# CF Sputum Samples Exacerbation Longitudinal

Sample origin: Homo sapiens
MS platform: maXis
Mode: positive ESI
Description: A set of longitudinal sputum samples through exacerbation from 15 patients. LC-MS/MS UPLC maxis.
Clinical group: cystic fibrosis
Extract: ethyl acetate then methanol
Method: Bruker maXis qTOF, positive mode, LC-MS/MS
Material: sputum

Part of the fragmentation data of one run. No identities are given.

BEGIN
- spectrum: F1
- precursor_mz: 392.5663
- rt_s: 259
Product m/z;I(rel) %
149.0269;100
367.2187;82
294.9025;69
333.1881;66
284.8713;60
355.3599;58
346.2240;57
268.8422;56
339.2201;55
156.1141;54
201.1242;54
301.1814;53
202.1306;52
346.6907;52
316.9987;50
141.1154;50
312.9150;50
369.6980;50
312.1769;49
340.1885;49
249.0917;48
317.1617;48
165.1330;47
170.0565;47
361.9140;46
316.8712;45
193.1349;44
266.8684;44
END

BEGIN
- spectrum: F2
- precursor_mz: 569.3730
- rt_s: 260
Product m/z;I(rel) %
229.1572;100
229.1212;54
456.3206;29
470.2665;29
242.1503;28
215.1393;26
328.2279;24
201.1259;21
455.8094;20
551.3550;17
230.1607;17
129.1052;17
552.2750;14
230.1243;14
342.2056;13
216.1412;12
390.7842;12
120.0833;12
484.5493;12
298.9234;11
398.8711;11
556.3799;11
537.4930;11
417.8361;11
297.1402;11
504.3117;11
350.6671;10
356.2476;10
END

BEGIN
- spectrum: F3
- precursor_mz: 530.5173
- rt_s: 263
Product m/z;I(rel) %
173.1310;100
310.2276;59
459.2109;56
205.0861;55
159.0797;48
446.8907;45
425.2400;43
407.1372;41
519.0050;41
416.3729;40
520.3116;38
143.1202;35
229.1212;35
278.9003;35
387.7019;35
387.6588;34
480.4958;34
505.2999;34
262.1363;33
337.6787;33
489.8514;32
271.9249;32
303.2088;32
467.8168;32
512.2805;31
171.1118;31
291.1432;31
498.5006;31
END

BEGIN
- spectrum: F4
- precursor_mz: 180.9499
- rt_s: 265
Product m/z;I(rel) %
116.9333;100
158.9707;85
122.9491;80
134.9409;63
176.9842;60
138.9628;44
97.9895;42
135.9041;39
115.9708;39
142.9845;38
152.9548;38
140.9518;37
150.9603;37
90.9875;36
154.9520;34
174.9812;34
156.9682;32
103.0553;31
135.0909;31
165.0409;29
120.9553;28
148.0547;28
138.9346;27
137.0340;26
178.0085;23
170.9634;22
END

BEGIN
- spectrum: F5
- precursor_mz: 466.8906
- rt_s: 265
Product m/z;I(rel) %
370.8874;100
388.9024;83
173.0960;56
201.0878;41
360.4351;40
353.8795;37
420.2234;37
392.8360;36
446.8697;36
240.9085;34
385.6786;34
418.4466;34
260.9165;34
364.1398;34
375.8806;34
359.8120;33
382.8658;33
314.0998;33
398.8234;33
248.9441;32
346.9539;32
386.1751;32
329.8688;31
352.8720;31
396.1253;31
448.1158;31
449.6887;31
357.2269;30
END

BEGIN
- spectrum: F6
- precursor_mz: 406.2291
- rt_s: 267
Product m/z;I(rel) %
292.9049;100
132.1051;66
356.6516;66
285.2039;63
380.6843;63
308.9013;61
387.8548;61
347.2209;60
367.9971;60
229.0693;59
293.8662;58
366.1554;58
345.8834;57
339.8986;54
370.8878;54
389.7070;54
331.9251;54
330.9324;53
356.8584;53
400.7374;53
224.9433;51
304.3535;51
339.0699;51
288.8893;50
348.8619;50
380.1874;49
232.9258;48
323.3767;48
END

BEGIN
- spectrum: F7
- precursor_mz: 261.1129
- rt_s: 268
Product m/z;I(rel) %
236.9470;100
201.9212;46
218.9358;45
254.9520;45
143.9962;44
200.9292;42
159.9746;39
175.9328;37
238.9510;36
182.9170;36
161.1169;34
231.9610;34
124.9734;33
172.9678;33
239.9396;33
140.9192;32
142.9831;32
200.9537;32
217.9394;32
101.9914;31
180.9520;31
255.0000;31
101.9523;31
141.0184;31
206.9321;30
115.9729;30
181.0082;30
106.9607;29
END

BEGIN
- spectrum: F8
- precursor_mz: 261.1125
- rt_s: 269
Product m/z;I(rel) %
236.9501;100
142.9845;58
217.9247;44
101.9492;41
254.9522;41
200.9287;38
143.9953;32
208.9583;29
247.1512;28
241.9445;27
124.9735;27
176.9691;27
192.0783;27
133.9829;26
201.9241;25
195.9787;25
197.9254;24
216.8947;24
198.9207;23
218.9363;23
187.0312;23
216.1392;23
202.9520;23
152.9474;22
103.0513;21
223.9385;21
252.9533;21
182.9547;21
END

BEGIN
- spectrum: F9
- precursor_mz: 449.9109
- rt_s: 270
Product m/z;I(rel) %
104.0533;100
344.8737;49
315.8977;48
395.2188;44
380.9250;42
404.3591;42
219.0986;41
278.9169;38
367.3712;38
374.1541;38
229.0674;38
448.3687;37
306.9282;37
358.8650;37
367.0090;37
372.1434;37
368.6923;36
125.0713;35
374.1887;35
368.8926;34
388.8978;34
418.6786;34
434.9184;34
423.2438;33
280.9147;33
378.7065;33
359.1882;32
370.1918;32
END

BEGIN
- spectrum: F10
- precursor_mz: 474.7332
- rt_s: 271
Product m/z;I(rel) %
418.1933;100
311.1264;55
187.1047;55
338.1543;55
434.3542;53
328.3849;52
339.1835;49
452.7367;47
432.3945;46
408.8376;45
346.6620;45
409.6912;43
413.4986;43
418.6865;43
321.1545;42
366.3763;42
402.3885;42
120.0852;42
369.6635;42
385.8741;42
411.1386;41
422.0123;41
235.1484;40
244.1380;40
409.1837;40
345.6919;40
347.1467;40
355.4086;39
END

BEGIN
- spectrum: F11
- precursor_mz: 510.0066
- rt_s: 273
Product m/z;I(rel) %
388.8980;100
508.2389;70
389.8484;57
427.9077;56
116.0694;54
302.1043;54
236.1015;53
451.4926;53
452.8680;52
265.7706;52
488.7729;52
324.8923;49
437.2042;49
475.7838;48
344.2457;47
378.9776;47
381.1931;46
468.9755;46
121.0883;44
336.1080;44
389.9034;44
392.1348;44
150.0593;43
184.1329;43
391.1598;43
503.2531;43
358.9103;43
463.8650;43
END

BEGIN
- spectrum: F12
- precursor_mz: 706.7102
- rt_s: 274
Product m/z;I(rel) %
229.1572;100
187.1074;66
644.0253;50
645.0117;41
93.0455;37
539.6129;37
432.2207;37
102.0677;36
147.1191;36
704.3699;35
375.1980;34
657.3415;34
300.1943;33
406.1660;32
591.2390;31
246.0979;31
176.1097;30
616.4156;30
664.9509;30
583.2141;29
621.3100;29
595.7869;29
704.2670;29
616.2802;27
138.0189;27
244.1287;27
594.7769;27
628.8233;27
END

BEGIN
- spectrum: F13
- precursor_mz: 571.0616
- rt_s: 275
Product m/z;I(rel) %
217.1394;100
172.1234;56
516.5143;51
560.8718;51
532.2781;48
165.0563;46
522.8160;45
231.0979;44
229.1566;43
185.0929;41
448.2465;41
457.8239;40
467.2918;40
532.8200;40
136.0781;39
166.0857;39
488.2802;39
468.8591;38
524.7791;38
469.2298;36
118.9755;35
537.4871;35
129.1018;34
279.0964;34
285.1300;34
414.2274;34
462.8198;34
104.0538;33
END

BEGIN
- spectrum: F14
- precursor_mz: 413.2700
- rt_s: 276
Product m/z;I(rel) %
370.8875;100
334.8674;82
353.8683;64
318.8582;62
308.9188;53
352.8731;48
352.9292;48
244.8724;47
303.1845;43
341.8423;42
338.9196;42
276.9461;41
332.8717;40
168.1801;40
327.2354;40
331.2221;40
335.8604;38
350.8736;38
351.8570;37
272.9038;36
378.3580;36
306.9456;36
380.9056;36
351.8853;35
103.0533;35
317.8604;35
316.8586;34
343.1425;34
END

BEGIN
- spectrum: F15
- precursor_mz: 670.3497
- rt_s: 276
Product m/z;I(rel) %
120.0813;100
481.2474;55
538.2500;55
631.8862;54
173.1301;51
553.4636;50
568.3008;49
598.3253;49
554.2833;48
229.1596;47
557.7183;47
129.1030;46
135.0031;46
201.1330;46
386.2182;45
512.9834;45
601.1668;45
625.6184;43
468.2431;42
419.7870;41
513.5154;41
518.8237;41
129.1256;40
277.1449;39
650.8214;38
457.2195;37
539.8488;37
595.3304;37
END

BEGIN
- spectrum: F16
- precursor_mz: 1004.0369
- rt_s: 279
Product m/z;I(rel) %
943.9969;100
944.1062;38
866.6840;28
913.4373;27
945.0099;27
786.7054;22
602.8270;19
912.5954;19
852.4122;18
884.1547;18
366.1554;15
857.1427;15
930.7452;15
832.4321;14
946.0056;14
803.2925;14
954.6428;14
938.7283;13
528.2589;13
954.1263;13
826.1508;11
690.7537;10
916.9233;9
950.9078;8
END

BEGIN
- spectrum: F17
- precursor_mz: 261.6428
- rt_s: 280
Product m/z;I(rel) %
236.9504;100
218.9419;59
143.9967;40
234.9485;29
230.9315;26
107.9633;25
238.9455;25
170.9437;24
254.9623;24
178.0669;22
179.9949;22
135.9435;22
200.9286;22
202.9440;22
237.9527;22
180.9505;22
238.9230;22
110.9763;21
201.0991;21
220.9347;21
194.9353;21
222.9627;21
160.9920;20
238.9331;20
137.0457;19
124.9734;19
184.9332;19
211.1388;19
END

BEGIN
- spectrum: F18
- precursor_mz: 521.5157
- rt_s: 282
Product m/z;I(rel) %
442.4895;100
507.5082;95
451.4925;77
424.4827;75
498.4845;74
404.4911;69
327.2174;67
420.1296;67
489.4815;67
480.9680;66
230.1127;65
392.8642;64
159.0973;61
177.1174;61
432.4607;60
503.8113;60
406.9967;59
451.9923;59
356.9073;58
417.8443;58
508.0101;58
229.1476;56
442.8945;55
217.1322;54
418.8212;54
229.1175;53
427.4633;53
470.7787;53
END

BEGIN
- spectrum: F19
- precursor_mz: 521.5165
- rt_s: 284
Product m/z;I(rel) %
498.5009;100
451.4995;95
439.8589;66
396.9893;62
384.8817;59
481.5007;58
386.9812;57
502.3026;57
451.9875;56
507.4936;56
435.8362;53
199.1761;53
271.1215;53
383.2514;53
396.2006;53
480.4983;53
233.0808;52
392.1624;52
426.8339;52
480.9811;51
165.1100;50
424.4894;50
416.8157;48
227.1785;47
386.4724;47
470.0320;47
484.7990;47
201.1245;46
END

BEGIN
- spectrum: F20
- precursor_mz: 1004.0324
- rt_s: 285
Product m/z;I(rel) %
944.0092;100
941.9445;15
945.9984;14
334.1733;13
703.2164;13
819.6197;12
772.6849;12
635.1724;12
943.4965;12
947.0577;12
410.2069;11
790.3323;11
727.5632;11
225.1194;10
944.9250;10
513.3260;9
945.0129;9
313.1552;9
268.1574;8
944.2853;8
264.1379;8
884.6459;8
732.3756;7
670.3761;7
614.3253;6
326.1779;6
314.0786;6
752.7447;6
END

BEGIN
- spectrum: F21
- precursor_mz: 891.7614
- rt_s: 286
Product m/z;I(rel) %
635.8195;100
316.1595;51
834.5867;51
756.7469;49
311.1440;45
342.1920;45
467.1714;45
698.1853;45
150.0520;44
846.0847;44
598.3546;43
244.1753;43
745.7065;40
808.6997;40
246.0917;39
244.1349;39
389.2043;39
400.2675;38
702.7731;38
455.2343;37
673.7916;36
830.6301;34
468.9109;33
789.6779;33
187.0666;31
201.0907;31
744.2019;31
746.6680;31
END

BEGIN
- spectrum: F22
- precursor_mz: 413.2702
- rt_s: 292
Product m/z;I(rel) %
370.8864;100
292.9113;83
388.9059;76
332.8940;66
259.1322;55
334.8625;51
319.9038;49
274.8602;47
356.8960;47
394.8470;47
137.1319;47
321.0190;47
372.8771;46
284.8780;45
336.8600;45
320.8799;44
340.8863;44
306.8619;44
189.0233;43
350.8792;43
377.0005;42
357.8704;42
300.8430;39
318.8888;38
247.2357;38
382.4414;37
230.9406;36
290.9802;36
END

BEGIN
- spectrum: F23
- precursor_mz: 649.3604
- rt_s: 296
Product m/z;I(rel) %
217.1417;100
405.8652;31
496.2858;30
195.0465;30
602.7946;28
410.4367;27
537.2946;27
607.8018;27
315.8871;27
277.1548;26
489.8074;26
554.7941;26
230.0976;26
552.7802;26
598.3107;26
513.9440;25
454.7801;24
511.8256;24
512.7851;24
580.3339;24
275.2629;23
502.2758;23
530.8419;23
519.2953;22
521.3336;22
495.8248;21
527.0703;21
245.1310;21
END

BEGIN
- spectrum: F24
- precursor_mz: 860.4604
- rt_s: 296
Product m/z;I(rel) %
381.1841;100
216.1012;52
662.3566;52
777.9362;52
816.5800;46
767.8353;45
704.4044;44
716.7120;44
363.1759;41
778.9377;41
589.3291;40
281.1149;40
471.2064;40
644.0156;40
701.7394;38
765.6860;37
254.1236;36
733.7604;36
757.7491;36
476.2050;35
699.7217;34
366.1554;33
494.2838;33
782.6970;33
520.3162;33
486.2418;31
851.9474;31
607.3554;30
END

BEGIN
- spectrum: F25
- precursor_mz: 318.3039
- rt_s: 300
Product m/z;I(rel) %
132.1035;100
150.1141;91
274.2775;60
318.3027;59
242.2515;26
114.0912;19
118.0850;12
106.0884;10
258.9069;10
273.2675;9
261.8979;8
269.9136;8
212.9187;8
314.9398;8
188.9358;7
243.9049;7
133.1089;7
272.9071;7
203.9398;7
151.1174;7
152.9542;7
145.9554;6
198.9668;6
300.2944;6
167.1081;6
230.2425;6
251.9077;6
204.8788;6
END

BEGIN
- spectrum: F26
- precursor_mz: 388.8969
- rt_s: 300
Product m/z;I(rel) %
149.0245;100
276.8935;66
312.9158;64
248.1409;57
327.8874;57
265.1448;54
190.0783;52
245.8638;52
273.9964;52
316.1454;51
330.3823;49
306.9421;49
277.0422;48
194.9075;47
369.8741;47
327.2102;46
215.0463;45
360.8962;44
241.9352;43
315.9154;43
206.0656;42
284.8646;42
288.1930;42
298.8958;42
370.8968;42
294.9111;41
332.8722;40
101.9492;40
END

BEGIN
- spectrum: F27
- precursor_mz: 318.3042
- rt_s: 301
Product m/z;I(rel) %
150.1145;100
132.1024;97
318.3031;66
274.2769;37
114.0921;36
242.2507;29
106.0874;16
256.2687;15
223.8939;14
151.1167;13
118.0860;12
130.0847;11
275.2779;10
133.1060;9
296.9207;8
247.8870;8
219.9212;8
197.0891;7
102.1080;7
197.9226;7
258.2775;7
269.9234;7
231.9370;7
112.0755;7
181.9305;7
294.8427;6
221.9357;6
180.9467;6
END

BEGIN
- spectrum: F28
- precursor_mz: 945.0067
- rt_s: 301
Product m/z;I(rel) %
944.9965;100
862.3655;53
837.9651;45
316.1843;40
516.8672;35
716.9091;32
785.6843;32
153.0533;31
875.1355;31
652.7115;30
86.0947;30
655.2358;30
660.7032;30
786.6608;30
415.1474;29
412.2572;28
730.1422;28
438.7285;27
837.6425;27
285.1602;26
818.2016;26
359.1818;25
501.2861;22
503.2441;22
760.6664;21
587.6201;20
920.3978;20
698.8533;19
END

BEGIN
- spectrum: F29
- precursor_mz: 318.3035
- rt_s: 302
Product m/z;I(rel) %
230.9418;100
150.1153;94
132.0996;90
290.8987;87
271.9315;65
133.1064;61
275.2728;56
270.9150;54
230.8831;52
152.9499;52
224.8956;52
201.0766;51
275.9071;51
258.9176;49
97.9658;48
297.9243;48
299.8979;48
133.0676;46
251.9203;46
256.9008;45
147.1142;44
151.1168;44
250.8600;44
148.0983;43
158.9266;43
273.9503;42
134.1050;42
151.0165;42
END

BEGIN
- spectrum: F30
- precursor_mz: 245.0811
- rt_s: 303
Product m/z;I(rel) %
159.0688;100
188.9084;71
217.9277;53
221.9263;51
186.8978;50
112.9918;50
158.0672;49
188.9550;48
160.0778;47
139.9781;45
156.9881;45
172.9128;45
195.0465;43
157.0231;39
97.9940;38
187.0938;38
210.9509;37
135.9389;36
236.9371;36
144.9162;36
195.9146;35
230.9346;35
101.9512;34
234.9623;34
169.0820;34
194.0250;33
178.8965;31
146.9212;31
END

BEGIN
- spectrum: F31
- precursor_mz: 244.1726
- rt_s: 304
Product m/z;I(rel) %
159.0694;100
244.1722;91
172.0778;41
160.0759;26
173.0850;16
134.9429;10
120.0490;9
186.0907;8
176.9003;8
212.9211;8
144.0478;7
133.9322;7
194.9047;7
239.9426;6
230.9267;6
185.9034;6
180.9038;6
176.1177;6
230.8196;6
158.0674;5
127.0713;5
194.9464;5
173.9297;5
188.9057;5
193.9529;5
130.0719;5
191.9459;5
99.9874;5
END

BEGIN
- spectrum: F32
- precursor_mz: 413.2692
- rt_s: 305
Product m/z;I(rel) %
370.8890;100
388.8982;72
352.8781;69
334.8650;68
368.8936;64
386.9030;59
280.9181;55
294.8974;54
344.8626;51
366.8663;51
347.8516;50
372.9001;49
285.8665;49
323.1656;48
278.9302;47
129.0623;46
323.8242;44
341.9196;44
351.9018;44
218.9984;42
334.1915;42
353.8775;41
365.2610;41
178.8938;40
301.1385;40
350.8748;39
361.2555;39
264.8662;38
END

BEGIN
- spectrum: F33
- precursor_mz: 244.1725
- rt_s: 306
Product m/z;I(rel) %
244.1717;100
159.0712;72
172.0774;44
194.9131;23
200.1136;20
160.0716;19
162.0124;13
176.8999;13
201.9382;13
132.0823;13
168.9087;12
128.9628;12
174.1003;12
153.9335;12
203.9332;11
97.9895;11
139.0121;11
152.9523;11
170.9608;11
174.9891;11
134.9453;11
130.0726;10
239.9316;10
101.9492;10
176.9268;10
226.1568;10
160.9881;10
230.9406;10
END

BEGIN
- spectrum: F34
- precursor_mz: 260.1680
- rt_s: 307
Product m/z;I(rel) %
159.0695;100
236.9476;51
200.9281;42
218.9404;36
172.0781;31
238.9476;27
130.0658;24
186.0947;24
212.9269;20
260.1702;18
254.9594;17
252.9454;17
158.0647;16
237.9524;14
162.0558;14
216.9312;13
178.9417;12
100.0312;12
196.9271;12
144.0431;12
216.9592;12
186.1558;11
191.9542;10
130.0885;10
201.9241;10
213.9183;10
186.9332;10
225.9384;10
END

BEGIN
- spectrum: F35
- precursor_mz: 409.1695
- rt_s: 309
Product m/z;I(rel) %
409.1655;100
370.8891;86
352.8837;39
368.8910;31
316.8488;29
350.8759;27
289.1803;26
313.8812;24
340.9010;24
360.8962;24
256.8626;23
322.8651;23
185.0631;21
271.9216;21
292.8470;21
276.8501;21
361.3690;21
299.9117;19
314.8904;19
334.8661;19
211.0608;18
242.9392;18
318.8660;18
350.9057;18
374.9012;17
309.0237;17
211.2169;17
274.8965;17
END

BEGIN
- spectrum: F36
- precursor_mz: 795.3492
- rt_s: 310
Product m/z;I(rel) %
409.1670;100
410.1717;35
411.1724;13
120.0852;4
412.1788;4
723.9120;4
349.0032;4
215.1426;4
189.1082;4
196.1375;3
169.1364;3
409.9933;3
629.7719;3
685.3402;3
137.0783;3
453.1899;3
277.1548;3
386.1830;3
680.1920;3
508.3421;3
407.0489;2
188.1460;2
410.3902;2
322.0860;2
638.7435;2
670.7369;2
412.6815;2
427.1712;2
END

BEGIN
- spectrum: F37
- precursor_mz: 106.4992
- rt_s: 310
Product m/z;I(rel) %
104.9062;100
97.9895;46
81.9610;29
END

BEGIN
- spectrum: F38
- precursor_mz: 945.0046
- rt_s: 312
Product m/z;I(rel) %
944.9994;100
283.1273;84
787.8223;67
797.3921;56
143.1202;52
851.9009;52
913.4854;52
580.2908;49
288.1017;48
373.1461;47
927.0089;47
864.8277;43
805.2906;42
339.1468;39
504.2000;38
285.0090;36
438.2118;36
648.3207;36
927.9241;36
470.2391;34
227.1785;33
846.7274;33
865.7058;33
818.8222;30
820.6713;30
167.0875;27
631.8062;27
767.0524;26
END

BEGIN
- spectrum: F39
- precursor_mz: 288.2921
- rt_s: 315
Product m/z;I(rel) %
106.0880;100
222.9330;55
175.0180;52
216.9276;51
136.0085;49
230.9391;46
267.9195;46
232.9410;45
95.0644;44
225.8905;44
95.0857;43
242.9206;43
244.9254;42
97.9954;41
262.9259;41
156.8859;38
188.9139;38
252.9353;38
256.9168;38
182.9601;38
194.9141;38
260.9326;38
219.9773;36
258.9080;35
118.0028;34
233.9384;34
261.9398;34
263.9051;34
END

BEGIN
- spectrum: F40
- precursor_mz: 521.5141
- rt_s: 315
Product m/z;I(rel) %
498.5034;100
451.4887;62
214.1512;42
480.4853;39
442.4841;38
330.9650;37
211.1331;36
383.4268;35
396.4026;35
480.9708;34
368.8795;34
489.9880;34
392.0284;33
507.4928;33
225.1523;31
471.8200;29
453.0882;28
443.0913;27
494.7884;27
400.8570;27
451.9917;27
451.8351;26
454.8424;26
196.9523;26
213.1593;26
474.8144;26
355.1123;25
382.8969;25
END

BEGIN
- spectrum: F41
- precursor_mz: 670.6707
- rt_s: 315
Product m/z;I(rel) %
262.1178;100
545.0402;70
643.5308;53
604.2352;53
653.7491;50
525.7963;47
245.0976;44
120.0842;43
536.7735;43
576.7485;41
435.8320;41
577.3365;41
338.8757;40
363.1707;40
608.7688;40
172.1181;38
456.3815;38
388.1959;36
570.3997;36
453.2492;33
538.2731;33
579.0833;32
279.1929;32
543.8003;31
610.3461;31
621.6276;31
253.1189;30
414.2639;30
END

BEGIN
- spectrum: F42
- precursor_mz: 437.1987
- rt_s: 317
Product m/z;I(rel) %
437.1980;100
401.4509;35
327.8720;32
336.8819;30
188.9221;29
218.9012;27
320.8942;27
330.8962;26
343.8618;26
139.0496;25
157.0605;25
359.8724;25
141.9820;25
290.8987;24
328.8936;23
282.8695;23
349.3528;23
335.7833;22
352.8470;22
190.1194;22
321.9110;22
329.8580;22
337.1340;22
280.8914;21
303.1086;21
189.1301;20
326.9151;20
300.9017;20
END

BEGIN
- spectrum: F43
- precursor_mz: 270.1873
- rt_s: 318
Product m/z;I(rel) %
159.0696;100
270.1882;20
185.0794;19
131.0482;14
159.0948;14
151.9669;14
208.9467;13
153.9483;13
236.9708;13
163.0501;13
240.9456;13
172.0787;12
194.9103;12
216.9299;12
212.9385;11
260.9133;11
169.1001;11
168.9397;11
160.9300;11
221.9298;10
152.9105;10
248.9472;10
187.1210;10
208.9036;10
251.0650;10
97.9914;10
143.1178;10
158.9743;10
END

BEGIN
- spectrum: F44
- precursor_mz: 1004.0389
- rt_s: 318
Product m/z;I(rel) %
944.0012;100
944.9912;73
742.1890;51
292.1696;46
771.7336;46
943.8878;44
948.8347;44
183.1162;42
408.2624;41
949.9446;41
856.6475;40
235.1454;38
450.7190;38
909.6279;38
699.7849;36
814.7271;33
858.6700;32
603.8634;32
876.6964;30
741.3489;29
183.1432;29
329.1608;29
947.6580;29
185.0036;28
764.7006;28
855.3840;27
880.6548;27
787.0906;23
END

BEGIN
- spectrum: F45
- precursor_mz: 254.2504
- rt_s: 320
Product m/z;I(rel) %
248.9416;100
239.9488;63
240.9344;61
190.9573;56
147.0032;52
180.9279;50
202.9463;50
93.0686;48
174.9601;47
158.0672;47
193.1278;45
199.9212;44
216.9446;44
116.9889;41
218.9349;41
162.9187;40
170.9660;40
236.9438;40
176.9030;39
177.9182;38
250.9672;38
158.9166;37
234.9623;37
161.9314;37
186.9251;37
105.0713;36
234.9409;35
170.0253;34
END

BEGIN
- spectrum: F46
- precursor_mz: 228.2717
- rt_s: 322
Product m/z;I(rel) %
228.2747;100
135.9458;33
198.9403;32
201.9411;30
192.9674;29
113.9692;27
200.9496;27
101.9511;26
134.9429;25
150.0813;25
152.9548;25
173.0987;24
110.9784;23
180.9306;22
214.9354;22
198.9122;21
146.9150;21
133.9691;20
124.9935;20
186.0581;20
186.9387;20
191.9459;20
147.0298;20
156.9956;20
126.9659;19
156.9682;19
209.9577;17
212.9182;17
END

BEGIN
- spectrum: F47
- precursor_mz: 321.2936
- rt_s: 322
Product m/z;I(rel) %
304.2616;100
260.9057;99
274.8965;79
305.2638;75
189.0343;67
243.8676;66
232.9350;64
203.9313;61
221.9238;61
272.8906;61
266.8976;60
280.9081;60
299.9186;59
278.9084;58
286.9139;57
269.9261;56
298.9027;56
94.0677;54
149.1319;54
267.8283;54
105.0693;53
121.1037;51
139.0027;51
185.0929;51
200.9242;51
226.9296;51
297.8920;51
196.9104;50
END

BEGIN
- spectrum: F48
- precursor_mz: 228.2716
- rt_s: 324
Product m/z;I(rel) %
176.9850;100
182.9412;73
124.9479;56
116.9351;56
142.9607;55
158.9679;54
165.9396;53
197.0556;53
200.9514;53
173.9376;52
157.9797;51
117.9358;48
139.0050;47
128.9854;46
142.9988;46
174.9845;46
121.0248;45
160.9603;44
152.9573;44
170.0876;44
131.0013;43
137.0596;42
134.9453;40
162.0124;39
198.1103;38
99.9734;37
212.2363;37
112.9262;33
END

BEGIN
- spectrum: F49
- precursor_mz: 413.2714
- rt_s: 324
Product m/z;I(rel) %
119.0880;100
370.8837;42
352.8716;35
310.9209;30
133.0676;28
368.8953;26
350.8813;22
359.3780;21
388.8998;20
270.8954;19
334.8727;19
243.1005;19
283.8779;19
91.0567;18
135.0849;18
163.0349;18
120.0939;17
333.8751;17
373.8769;17
241.0506;17
107.0874;17
241.0136;17
290.8965;16
357.2156;16
374.8704;16
284.3442;16
328.9333;16
356.3848;16
END

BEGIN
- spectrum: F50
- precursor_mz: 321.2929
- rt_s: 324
Product m/z;I(rel) %
260.9165;100
290.8977;73
314.9328;63
207.0008;55
135.0863;46
284.8924;46
288.8927;46
216.8918;44
212.9356;42
219.9212;41
224.8985;41
243.9422;41
311.9168;41
240.9007;39
223.8671;38
297.9149;38
219.0927;37
296.9152;36
162.9637;35
264.8921;35
300.8983;35
241.0877;34
281.8929;32
183.1566;32
266.9464;32
125.9900;31
252.0435;31
269.9005;31
END

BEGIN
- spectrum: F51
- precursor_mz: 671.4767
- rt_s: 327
Product m/z;I(rel) %
186.1254;100
566.4343;92
453.3454;83
671.4833;73
129.1032;60
187.1311;50
404.2550;45
549.4106;34
528.3107;30
437.2006;30
518.7330;30
567.4353;27
534.7650;27
143.0845;26
508.7954;25
546.3372;25
548.4280;25
456.6962;24
211.2025;22
342.2693;22
136.0750;22
203.0767;22
538.4410;21
469.7990;21
368.1613;21
472.2178;20
491.0459;20
376.6914;20
END
